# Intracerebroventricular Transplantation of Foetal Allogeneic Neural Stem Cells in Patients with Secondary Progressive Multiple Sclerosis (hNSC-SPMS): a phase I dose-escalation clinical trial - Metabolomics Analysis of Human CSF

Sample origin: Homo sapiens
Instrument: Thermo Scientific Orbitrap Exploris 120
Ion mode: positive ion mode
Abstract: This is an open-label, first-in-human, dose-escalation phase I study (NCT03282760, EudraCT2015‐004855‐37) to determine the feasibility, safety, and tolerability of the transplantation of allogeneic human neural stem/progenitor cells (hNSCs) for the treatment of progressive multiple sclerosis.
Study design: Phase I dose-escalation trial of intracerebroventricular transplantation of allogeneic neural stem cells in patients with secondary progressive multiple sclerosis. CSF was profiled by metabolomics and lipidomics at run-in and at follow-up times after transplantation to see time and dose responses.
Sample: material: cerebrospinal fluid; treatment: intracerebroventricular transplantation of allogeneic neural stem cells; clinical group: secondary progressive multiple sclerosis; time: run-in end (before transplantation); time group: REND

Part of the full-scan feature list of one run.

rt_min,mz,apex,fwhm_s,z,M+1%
0.65,900.8090,3.5e5,1,-,-
0.65,908.8301,3.0e5,1,-,-
0.65,790.8383,2.7e5,1,-,-
0.65,146.1652,2.2e5,3,-,-
0.65,597.8741,2.1e5,1,-,-
0.65,166.0475,2.1e5,3,-,-
0.65,870.3244,2.0e5,1,-,-
0.65,700.3559,1.9e5,1,2,74
0.65,953.3199,1.8e5,1,2,149
0.65,576.8443,1.7e5,1,-,-
0.65,319.2244,1.7e5,4,-,-
0.65,508.8571,1.6e5,2,-,-
0.65,878.8135,1.6e5,1,-,-
0.65,904.3176,1.5e5,1,-,-
0.65,493.2022,1.2e5,2,-,-
0.65,960.8067,1.2e5,1,-,-
0.65,106.0265,1.2e5,1,-,-
0.65,780.8067,9.8e4,1,-,-
0.65,778.8381,9.3e5,1,-,-
0.65,839.3404,9.0e5,1,2,145
0.65,582.8630,8.9e5,1,-,-
0.65,560.8719,7.5e5,2,-,-
0.65,665.8613,7.2e5,1,-,-
0.65,642.8633,7.1e5,1,-,-
0.65,835.8297,7.1e5,1,-,-
0.65,801.8355,7.0e5,1,-,-
0.65,907.3278,6.9e5,1,-,-
0.65,699.8546,6.7e5,1,-,-
0.65,764.8339,5.8e5,1,-,-
0.65,869.8232,5.7e5,1,-,-
0.65,601.3846,5.7e5,1,-,-
0.65,941.3216,5.2e5,1,-,-
0.65,631.8677,5.0e5,1,-,-
0.65,786.8250,5.0e5,1,-,-
0.65,880.8192,4.7e5,1,-,-
0.65,832.8212,4.7e5,1,-,-
0.65,948.8069,4.6e5,1,-,-
0.65,964.3173,4.0e5,1,-,-
0.65,903.8173,3.8e5,1,-,-
0.65,381.2976,3.4e5,3,-,-
0.65,937.8108,3.2e5,1,-,-
0.65,244.9237,3.1e5,1,-,-
0.65,327.0516,2.8e5,2,-,-
0.65,922.7993,2.6e5,1,-,-
0.65,722.8515,2.5e5,2,-,-
0.65,734.3503,2.5e5,1,2,72
0.65,707.8417,2.2e5,1,3,76
0.65,741.8354,2.1e5,1,-,-
0.65,756.8447,2.0e5,2,-,-
0.65,971.8046,2.0e5,1,-,-
0.65,200.0406,2.0e5,2,-,-
0.65,968.7955,1.9e5,1,-,-
0.65,768.3435,1.9e5,1,2,87
0.65,291.1931,1.7e5,4,-,-
0.65,463.0266,1.6e5,1,-,-
0.65,161.1284,1.5e5,2,-,-
0.65,712.8203,1.2e5,1,-,-
0.65,256.9621,1.1e5,1,-,-
0.65,122.0578,1.1e5,3,-,-
0.66,310.9129,8.6e5,1,-,-
0.66,293.2087,7.8e5,4,1,16
0.66,191.0767,5.1e5,2,-,-
0.66,174.9379,4.7e5,1,-,-
0.66,185.0420,4.1e5,4,-,-
0.66,169.0948,2.7e5,3,-,-
0.66,106.9507,2.2e5,2,-,-
0.66,383.2040,1.9e5,3,-,-
0.66,337.0750,1.4e5,4,-,-
0.66,286.9072,7.7e5,1,-,-
0.66,633.1505,7.2e5,4,1,64
0.66,321.2400,3.1e5,3,-,-
0.66,178.0587,2.5e5,2,-,-
0.66,183.1103,1.5e5,2,-,-
0.66,193.1312,1.2e5,3,-,-
0.66,209.1149,1.1e5,2,-,-
0.66,234.8938,7.8e5,1,-,-
0.66,278.8932,5.5e5,1,-,-
0.66,441.1887,3.5e5,3,-,-
0.66,290.8553,2.5e5,1,-,-
0.66,327.0153,1.6e5,1,-,-
0.67,224.8649,7.1e5,1,-,-
0.67,150.9323,5.6e5,1,-,-
0.67,575.1055,1.3e5,3,-,-
0.67,168.0631,1.0e5,3,-,-
0.67,398.7408,9.1e5,1,-,-
0.67,98.9190,7.6e5,2,-,-
0.67,328.8023,5.8e5,1,-,-
0.67,396.7437,5.0e5,1,-,-
0.67,340.7821,4.8e5,1,-,-
0.67,338.7851,4.1e5,1,-,-
0.67,707.1695,2.8e5,4,-,-
0.67,374.9448,2.0e5,1,-,-
0.67,112.8959,2.0e5,1,-,-
0.67,467.1022,1.7e5,3,-,-
0.68,446.6707,8.9e5,1,-,-
0.68,664.5287,8.5e5,1,-,-
0.68,610.5638,8.4e5,1,-,-
0.68,666.5255,8.3e5,1,-,-
0.68,390.7090,8.0e5,1,-,-
0.68,225.0345,8.0e5,1,-,-
0.68,270.7976,7.9e5,1,-,-
0.68,552.6053,7.9e5,1,-,-
0.68,436.6878,7.8e5,1,-,-
0.68,448.6677,7.8e5,1,-,-
0.68,424.8719,7.7e5,1,-,-
0.68,330.7533,7.5e5,1,-,-
0.68,544.6171,7.1e5,1,-,-
0.68,778.4486,6.9e5,1,-,-
0.68,506.6264,6.4e5,1,-,-
0.68,422.8748,6.2e5,1,-,-
0.68,378.7292,5.6e5,1,-,-
0.68,540.7893,5.4e5,1,-,-
0.68,564.5851,5.4e5,1,-,-
0.68,504.6293,5.3e5,1,-,-
0.68,316.9863,5.0e5,2,-,-
0.68,566.5822,4.8e5,1,-,-
0.68,386.7150,4.5e5,1,-,-
0.68,508.6235,4.4e5,1,-,-
0.68,600.7450,4.4e5,1,-,-
0.68,328.7563,4.3e5,1,-,-
0.68,444.6736,3.9e5,1,-,-
0.68,658.7052,3.8e5,2,-,-
0.68,602.5757,3.7e5,1,-,-
0.68,504.8716,3.6e5,1,-,-
0.68,214.8360,3.5e5,1,-,-
0.68,212.8389,3.3e5,1,-,-
0.68,142.9006,3.3e5,1,-,-
0.68,426.8690,3.2e5,1,-,-
0.68,502.8748,2.9e5,1,-,-
0.68,538.7918,2.6e5,1,-,-
0.68,716.6643,2.4e5,2,-,-
0.68,718.6593,2.3e5,1,-,-
0.68,259.0277,2.0e5,2,-,-
0.68,170.9698,1.6e5,1,-,-
0.68,150.0137,1.6e5,1,-,-
0.68,310.9517,1.3e5,1,-,-
0.68,610.7603,9.2e5,1,-,-
0.68,152.0318,8.6e5,1,-,-
0.68,786.4369,7.5e5,1,-,-
0.68,156.0767,6.9e5,1,-,-
0.68,498.8368,6.9e5,1,-,-
0.68,164.0294,6.8e5,1,-,-
0.68,482.8305,6.6e5,2,-,-
0.68,308.9546,6.5e5,2,-,-
0.68,672.7130,6.2e5,1,-,-
0.68,90.0551,5.9e5,1,-,-
0.68,728.6747,5.7e5,1,-,-
0.68,786.6329,5.5e5,1,-,-
0.68,484.8276,5.2e5,1,-,-
0.68,250.9959,5.1e5,1,-,-
0.68,550.8046,4.8e5,1,-,-
0.68,480.8335,4.8e5,1,-,-
0.68,598.7478,4.7e5,1,-,-
0.68,788.6303,4.6e5,1,-,-
0.68,798.4166,4.6e5,1,-,-
0.68,185.0323,4.5e5,2,-,-
0.68,666.7217,4.4e5,1,-,-
0.68,730.6717,4.1e5,1,-,-
0.68,542.7864,4.1e5,1,-,-
0.68,848.5858,4.0e5,1,-,-
0.68,726.6774,3.9e5,1,-,-
0.68,145.0483,3.7e5,1,-,-
0.68,656.7066,2.9e5,1,-,-
0.68,368.9103,2.8e5,1,-,-
0.68,328.9986,2.8e5,1,-,-
0.68,510.8167,2.5e5,1,-,-
0.68,602.7421,2.1e5,1,-,-
0.68,512.8139,1.7e5,1,-,-
0.68,508.8199,1.3e5,1,-,-
0.69,380.9225,8.7e5,1,-,-
0.69,263.0737,7.8e5,2,-,-
0.69,140.0682,7.0e5,2,-,-
0.69,554.7985,6.5e5,1,-,-
0.69,614.7543,4.5e5,1,-,-
0.69,264.1189,4.1e5,1,-,-
0.69,232.1290,3.8e5,1,-,-
0.69,608.7633,3.7e5,1,-,-
0.69,160.0968,3.2e5,1,-,-
0.69,429.0623,3.2e5,1,-,-
0.69,189.1345,2.7e5,1,-,-
0.69,263.0268,2.1e5,1,-,-
0.69,618.9444,1.9e5,1,-,-
0.69,604.9356,1.7e5,1,-,-
0.69,792.8206,1.5e5,1,-,-
0.69,602.9383,9.8e4,1,-,-
0.69,144.0655,8.2e5,2,-,-
0.69,261.0112,7.8e5,1,-,-
0.69,231.1451,6.7e5,1,-,-
0.69,499.0334,6.3e5,1,-,-
0.69,152.0220,6.0e5,1,-,-
0.69,211.0188,4.8e5,1,-,-
0.69,127.0391,4.4e5,69,-,-
0.69,501.0303,3.9e5,1,-,-
0.69,616.9476,3.7e5,1,-,-
0.69,276.1189,2.6e5,2,-,-
0.69,614.9506,2.6e5,1,-,-
0.69,87.0805,2.5e5,1,-,-
0.69,263.0082,2.4e5,1,-,-
0.69,129.0659,2.4e5,1,-,-
0.69,117.0548,2.1e5,2,-,-
